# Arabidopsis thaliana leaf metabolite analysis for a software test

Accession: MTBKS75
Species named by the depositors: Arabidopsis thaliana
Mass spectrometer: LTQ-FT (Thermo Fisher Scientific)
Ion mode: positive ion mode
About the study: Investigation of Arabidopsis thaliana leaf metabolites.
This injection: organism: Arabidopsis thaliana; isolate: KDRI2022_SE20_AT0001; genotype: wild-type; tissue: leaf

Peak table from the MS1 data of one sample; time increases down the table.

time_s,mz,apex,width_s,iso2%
3378,810.369,6.5e4,7,-
3378,378.025,4.0e4,7,-
3378,821.409,2.0e4,17,-
3378,570.327,1.5e4,15,-
3378,641.273,1.5e4,15,-
3378,540.591,1.4e4,9,-
3378,1119.700,1.4e4,9,-
3378,553.597,1.3e4,21,-
3379,311.995,6.1e4,7,-
3379,625.278,3.9e4,7,-
3379,304.643,3.3e4,21,-
3379,188.021,1.8e4,10,-
3379,189.019,1.5e4,10,-
3389,810.369,4.3e4,8,-
3389,539.606,1.7e4,8,-
3389,810.437,1.5e4,8,-
3389,269.803,1.4e4,12,-
3389,380.022,1.3e4,7,-
3391,380.032,7.9e4,8,-
3391,810.398,6.9e4,8,-
3391,379.039,5.5e4,22,-
3391,540.613,5.1e4,9,-
3391,540.605,1.7e4,12,-
3391,539.587,1.3e4,10,-
3391,811.903,1.2e4,12,-
3393,188.019,1.3e4,19,-
3408,540.612,6.3e4,7,-
3408,810.871,3.9e4,7,-
3408,378.025,3.0e4,9,-
3415,309.999,8.1e4,10,-
